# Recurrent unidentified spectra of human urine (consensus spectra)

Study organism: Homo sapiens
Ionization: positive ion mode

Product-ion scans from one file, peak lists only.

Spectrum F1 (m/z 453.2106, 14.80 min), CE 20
Mass	norm. int.
453.2101	100
277.1417	5
178.2273	4
429.9386	4
410.9669	3
277.1781	3
207.0170	3
403.0509	2
183.9747	2
210.7551	2
277.0931	2
261.0263	2
111.1226	2
277.0739	2
375.6639	2
204.8127	2
183.8392	2
142.1607	2
237.9796	2
112.1149	2
127.9624	1
119.1017	1
55.0426	1
142.1763	1

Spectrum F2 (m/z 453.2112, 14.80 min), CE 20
Mass	norm. int.
453.2103	100
277.1414	4
277.1060	3
435.3326	2
277.1799	2
307.0305	2
104.0668	2
69.9323	2
378.7506	2
315.1596	1
164.8069	1
429.3389	1

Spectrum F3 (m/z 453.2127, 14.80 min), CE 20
Mass	norm. int.
453.2099	100
277.1418	15
277.1063	7
178.2286	3
255.0526	2
429.9381	2
155.8826	2
166.9969	2
328.9366	2
390.3199	2
401.0424	2
199.2561	2
234.7297	2
183.8947	2
90.8725	2
89.8947	1
185.2150	1
53.9732	1
178.9374	1

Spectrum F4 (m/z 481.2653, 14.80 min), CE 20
Mass	norm. int.
481.2623	100
305.1013	5
305.1376	4
305.1575	3
305.1867	2
295.0854	2
272.8738	2
467.0620	2
457.4640	2
221.7943	2
216.9385	2
242.1430	2
215.0584	2
170.1610	1
104.9565	1
228.1697	1

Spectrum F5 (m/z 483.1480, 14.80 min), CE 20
Mass	norm. int.
307.1156	100
483.1479	5

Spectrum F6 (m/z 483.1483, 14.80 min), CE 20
Mass	norm. int.
307.1153	100
483.1487	35
307.1513	6

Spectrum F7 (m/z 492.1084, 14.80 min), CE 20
Mass	norm. int.
492.1083	100
316.0758	61
269.0800	28
316.0479	6
316.1563	6
68.9337	5
289.9393	5
188.1370	5
316.1198	5
259.1184	5
464.0721	5
344.0621	5
211.1861	4
416.2183	4
286.8839	3
144.0849	3

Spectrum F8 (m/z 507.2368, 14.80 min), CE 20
Mass	norm. int.
507.2370	100
285.1331	10
178.2256	4
131.0495	3
423.0845	2
459.0904	2
212.9025	2
104.9160	2
74.9444	2
416.3933	2
128.1062	2
453.1804	2
421.7997	2
263.1364	2
245.8676	1
279.1512	1
337.8220	1
287.3463	1
162.1947	1

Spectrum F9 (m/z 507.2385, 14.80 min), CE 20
Mass	norm. int.
507.2366	100
331.1161	7
191.0706	6
285.1335	5
331.1505	5
461.1529	5
370.7055	5
462.8172	4
235.8703	4
69.0854	4
479.0720	4
444.1879	4
337.3398	4
335.3665	4
355.0239	4
177.1564	4
277.9610	3

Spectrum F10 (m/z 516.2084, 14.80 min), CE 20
Mass	norm. int.
516.2086	100
340.1759	83
226.1082	4
401.0021	4
383.1326	4
444.2159	4
155.0341	4
330.8568	4
253.9830	4
253.8710	4
340.1182	4
203.9341	4
403.7783	4
492.0656	4
306.8644	4
183.0056	4
303.9616	3
319.1277	3
117.8552	2
106.9338	2
166.0427	2

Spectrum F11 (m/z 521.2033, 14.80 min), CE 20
Mass	norm. int.
521.2026	100
327.1594	22
345.1190	6
345.1727	5
301.0596	5
485.2198	5
439.0573	4
202.7971	4
441.2295	4
278.8313	4
272.2068	4
381.0687	4
222.9653	4
447.0521	4
177.2146	4
370.9495	4
381.0945	4
165.9921	4
223.0369	3
152.8348	2
243.1598	2
309.3146	2
188.0834	2
166.1413	2

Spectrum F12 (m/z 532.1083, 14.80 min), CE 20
Mass	norm. int.
259.0966	100
339.0537	36
435.1299	23
417.1213	5
79.9118	4
437.0320	4
271.9615	4
253.0008	4
110.8418	4
58.0434	4
265.9039	4
365.6554	4
427.9028	4
239.7810	4
418.7961	3
109.8863	2
157.1717	2

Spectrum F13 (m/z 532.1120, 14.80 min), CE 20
Mass	norm. int.
259.0966	100
339.0534	33
435.1284	21
356.1486	5
283.0965	4
213.1219	4
141.0182	4
85.0284	4
470.0796	4
159.0290	3
88.9114	3
435.0752	3
473.1342	3
181.1301	3
131.9474	3
210.9007	3
272.7638	3
239.7277	3
397.3943	2

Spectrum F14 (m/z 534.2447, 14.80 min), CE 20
Mass	norm. int.
534.2446	100
133.0857	4
89.0597	2
237.9852	2
422.0547	2
177.1124	2
214.9745	2
62.0100	2
164.7979	2
429.2923	2
488.2375	2
298.3273	2
103.9391	2
217.0296	2
77.9477	2
54.0373	1
68.9992	1

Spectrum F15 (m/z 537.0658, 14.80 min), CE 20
Mass	norm. int.
457.1107	100
281.0784	49
199.0213	41
361.0887	5
185.1381	5
436.4668	5
500.9937	5
507.7664	5
119.9650	5
81.9013	5
85.9788	4
303.3323	4
338.9264	4
399.1747	4
137.9138	4
273.0709	4
291.9263	3
289.0413	3
52.8966	2
72.0510	2

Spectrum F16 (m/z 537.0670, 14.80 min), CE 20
Mass	norm. int.
457.1107	100
281.0786	78
199.0213	55
299.0616	7
300.0620	4
272.2531	4
288.2515	4
346.4181	4
180.1745	4
361.1283	4
198.9968	4
201.7775	4
517.8807	4
369.3972	4
85.9404	4
318.7520	4
122.8984	4
433.8082	3
202.9129	3
379.4660	3
486.4462	3
116.9034	2
147.8628	2
57.9398	2

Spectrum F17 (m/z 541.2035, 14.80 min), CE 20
Mass	norm. int.
541.2047	100
365.1708	98
285.1855	19
221.0040	15
178.2282	12
150.0060	7
239.1795	7
257.1072	7
122.0669	7
223.1253	7
176.0569	7
298.0230	6
379.3737	6
50.0581	6
154.0787	4
56.0220	4
315.1379	4

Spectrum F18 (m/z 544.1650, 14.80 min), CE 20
Mass	norm. int.
177.0547	100
351.1077	12
353.0872	6
503.0800	5
379.8340	4
250.9680	4
345.0212	4
184.1459	4
55.0079	3
150.9822	3
246.2252	3
402.0833	3
435.2087	3
371.2786	2

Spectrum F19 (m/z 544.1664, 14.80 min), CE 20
Mass	norm. int.
177.0549	100
178.2270	10
351.1084	8
521.0852	8
116.0522	6
525.5748	6
198.9682	5
512.1129	5
299.9036	5
447.2910	5
258.1241	5
532.8813	5
419.0186	5
165.1863	5
97.9967	4
57.9173	3

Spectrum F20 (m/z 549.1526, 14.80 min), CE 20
Mass	norm. int.
549.1537	100
178.0322	83
373.1215	62
193.0433	36
532.1276	25
195.0587	20
313.1007	20
296.0734	18
179.0634	14
356.0949	11
472.1046	8
519.3121	6
303.0277	6
148.8072	6
448.0617	6
81.9698	5
105.8900	5
385.1602	5
525.2313	5
291.0993	5
219.0590	5
546.0370	5
139.8645	5
276.7786	5
121.1628	5
335.3427	4
353.1323	3

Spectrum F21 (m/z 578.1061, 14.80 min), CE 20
Mass	norm. int.
578.1050	100
402.0729	76
399.6504	3
204.0309	2
230.0717	2
143.8199	2
419.3612	2
160.1837	2
376.0724	2
459.2834	2
508.4037	2
281.2676	2
527.2912	2

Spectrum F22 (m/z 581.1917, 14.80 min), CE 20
Mass	norm. int.
493.1753	100
260.9922	89
553.1965	74
279.0030	68
475.1650	36
535.1844	25
437.1840	24
447.1701	21
178.2270	15
465.1805	14
455.1749	13
423.1698	13
214.9866	10
511.1860	10
232.9979	9
251.0079	7
233.0357	6
279.0404	6
405.1558	6
489.4199	5
571.2058	5
183.8200	5
473.1849	5
355.1441	5
351.0654	5
328.1440	5
563.2188	5
251.0450	4
428.2510	4
142.0087	4
200.9720	4
416.3058	4
550.7635	4
406.2352	4
419.1709	4
78.0634	3

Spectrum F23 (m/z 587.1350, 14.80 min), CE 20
Mass	norm. int.
382.0631	100
400.0740	23
411.1692	9
411.2020	7
207.0159	7
437.0957	7
156.9064	6
475.1579	6
402.8330	6
464.3777	6
521.8828	6
131.0489	6
250.2744	5
206.7655	5
52.9667	5
124.9342	5
110.1329	3
87.8952	3

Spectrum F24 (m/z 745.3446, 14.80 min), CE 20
Mass	norm. int.
569.3140	100
178.2264	27
745.3467	7
570.6362	7
360.1911	7
658.5163	7
131.1205	7
109.9294	7
320.3888	7
700.9729	7
96.9621	6
176.8126	6
101.8900	6
657.2798	6
613.7866	6
672.9064	6
550.2064	6
286.0726	6
60.0851	4
87.9195	4

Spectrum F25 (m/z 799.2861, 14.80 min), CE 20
Mass	norm. int.
419.1227	100
401.1120	37
429.2163	30
411.2063	24
587.2383	22
437.1331	21
359.1024	15
178.2259	13
447.2280	12
341.0918	12
437.0972	7
419.0883	7
579.0338	7
239.2258	7
655.6542	7
315.2887	7
370.9412	7
323.1942	6
292.7957	6
331.1053	6
65.9696	6
286.0920	6
636.6981	6
176.9556	6
719.5091	6
147.1209	6
68.9804	6
680.3320	5
75.9399	4
394.2421	4

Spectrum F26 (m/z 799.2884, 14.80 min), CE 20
Mass	norm. int.
419.1225	100
401.1119	36
429.2148	27
411.2055	27
587.2368	21
437.1325	18
359.1011	14
341.0912	10
447.2257	9
605.2483	8
634.9198	6
678.3477	5
679.8077	5
117.8885	5
699.1655	5
378.3164	4
742.0383	4
665.5801	4
260.2744	4

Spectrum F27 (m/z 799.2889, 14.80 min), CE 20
Mass	norm. int.
419.1232	100
401.1127	43
429.2173	30
587.2416	25
411.2065	24
437.1341	22
359.1020	12
605.2488	10
341.0915	9
447.2285	8
183.1502	7
161.1714	7
705.3514	6
503.4972	6
120.1417	6
178.1421	6
347.4273	6
780.6865	6
356.0154	6
85.0093	6
292.7903	6
524.6949	6
223.1021	6
720.6462	6
182.7763	6
196.8676	5
472.7678	4
50.9970	4
80.9813	4
50.9035	3

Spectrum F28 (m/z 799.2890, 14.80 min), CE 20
Mass	norm. int.
419.1228	100
401.1116	43
411.2064	30
429.2162	30
587.2364	29
437.1338	17
447.2274	10
359.1013	10
605.2494	10
341.0921	7
67.9723	6
293.7880	5
545.0518	5
283.8864	5
255.1882	5
131.0143	5
367.3690	5
269.2736	5
587.6822	5
90.9647	3
77.9157	3

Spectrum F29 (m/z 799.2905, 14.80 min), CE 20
Mass	norm. int.
419.1228	100
401.1122	52
587.2363	30
411.2055	28
429.2165	22
437.1330	16
447.2269	13
359.1020	12
605.2491	9
341.0909	9
178.2276	7
790.1802	5
419.0900	5
756.9743	5
630.2454	4
58.9563	4
333.7100	4
787.7856	4
348.0302	4
266.8905	4
461.3726	4
263.7896	3
84.9639	2
239.7772	2
83.9034	2

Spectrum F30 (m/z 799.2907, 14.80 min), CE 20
Mass	norm. int.
419.1225	100
437.1336	54
429.2158	41
401.1121	28
359.1012	23
587.2363	21
447.2264	19
411.2057	17
605.2498	11
442.1380	11
178.2267	9
460.1504	5
763.2880	5
250.2422	4
78.0871	4
260.8526	4
695.5598	4
564.3793	4
775.6956	4
790.5685	4
603.7072	4
569.1246	3
421.4944	3
467.3487	3
331.1072	3
545.5457	3
493.1238	3
382.1164	3
72.0831	3
555.4924	2
614.0760	2

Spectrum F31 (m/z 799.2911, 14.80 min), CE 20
Mass	norm. int.
419.1222	100
401.1125	32
429.2154	28
437.1320	28
411.2053	27
587.2374	19
447.2261	13
359.1016	11
605.2482	9
178.2273	8
437.0996	6
220.1957	5
419.0895	5
224.8029	5
574.0205	5
523.8544	5
182.9313	5
215.0701	4
599.6470	4
341.0926	4
429.2891	4
652.1710	4
629.6891	4
144.1012	4
269.1973	4
57.9771	2
173.0662	2

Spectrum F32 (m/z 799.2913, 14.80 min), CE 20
Mass	norm. int.
419.1229	100
401.1121	50
429.2173	34
587.2383	29
411.2063	23
437.1347	18
447.2285	13
341.0917	13
359.1026	13
178.2270	10
605.2485	8
575.0462	6
582.4208	6
246.2529	6
232.2663	6
661.9839	6
419.0891	6
747.1759	5
74.9876	3
182.7785	3

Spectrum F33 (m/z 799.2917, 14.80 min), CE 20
Mass	norm. int.
419.1225	100
401.1123	52
587.2376	32
429.2167	32
437.1329	27
411.2045	27
341.0915	15
359.1010	15
178.2277	14
605.2475	14
447.2261	11
404.7641	6
194.8633	6
416.0231	6
240.9202	6
118.9045	6
171.9692	6
147.1452	6
125.1569	6
410.0908	6
167.1879	5
252.7171	5
215.2425	4
54.0019	3

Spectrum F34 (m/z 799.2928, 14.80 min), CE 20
Mass	norm. int.
419.1232	100
401.1130	40
429.2177	30
437.1353	26
411.2071	23
587.2404	23
178.2251	15
447.2278	14
359.1023	13
266.1921	7
341.0931	7
605.2500	6
568.7645	6
569.3702	6
229.9388	6
521.0492	6
542.6174	6
403.1039	6
534.3425	5
750.7216	5
123.1654	5
353.7079	5
351.0045	5
233.0396	3
84.0097	3
86.0072	3
274.8845	3

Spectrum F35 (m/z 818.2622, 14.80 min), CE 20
Mass	norm. int.
438.0942	100
420.0840	53
437.0949	14
430.1784	13
392.0891	11
332.0681	8
280.0712	8
419.0845	7
448.1859	7
304.0717	6
429.1790	6
322.0829	6
478.2493	6
437.2461	6
127.1620	6
442.7309	5
179.1546	5
557.3585	5
577.3840	5
543.9429	5
340.0744	5
458.3551	5
322.9679	5
169.8049	5
623.8167	5
303.1741	5
161.0978	5
131.8887	4
119.8867	4
669.1784	3
215.1526	3
97.0806	3
75.9184	3

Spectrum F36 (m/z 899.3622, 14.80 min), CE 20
Mass	norm. int.
464.2035	100
344.1611	29
446.1935	13
428.1829	8
436.1742	5
276.1233	5
414.9661	4
421.0793	4
400.1538	4
651.2511	4
561.8530	4
243.0799	4
616.7993	4
851.1061	4
410.1714	4
430.9234	4
705.6284	4
90.0988	4
681.3765	4
651.6259	4
336.6767	4
740.2064	4
675.3128	4
154.1134	2
132.0977	2

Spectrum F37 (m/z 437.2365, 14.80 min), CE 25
Mass	norm. int.
437.2366	100
261.1479	5
261.1240	4
261.0754	3
298.1273	3
261.1112	3
379.1409	2
269.0562	2
116.0706	2
275.0953	2
377.1255	2
297.8145	2
281.6953	2
285.1852	2
238.7465	2
210.8925	2
58.0083	1

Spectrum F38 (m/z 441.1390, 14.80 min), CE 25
Mass	norm. int.
137.0578	100
313.0909	9
266.0801	8
265.1049	6
265.1400	5
138.0611	5
376.9958	4
395.0067	3
358.9849	2
177.0530	2

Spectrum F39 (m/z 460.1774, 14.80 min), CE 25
Mass	norm. int.
437.1616	100
394.1252	17
455.1717	15
460.1774	13
417.1406	10
455.2046	7
314.1079	5
419.1524	4
451.1771	4
396.1395	3
393.1212	3
134.9726	2
312.0914	2
89.0597	2
413.1852	2

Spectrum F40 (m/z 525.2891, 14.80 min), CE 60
Mass	norm. int.
525.2888	100
183.0806	5
131.0493	4
70.0651	3
199.0941	3
301.9171	3
70.0871	3
417.4455	3
457.5059	3
248.7549	3
163.8176	3
365.2620	3
346.8054	3
172.9127	3
348.8246	2
231.0636	2
75.9680	2
125.9352	2
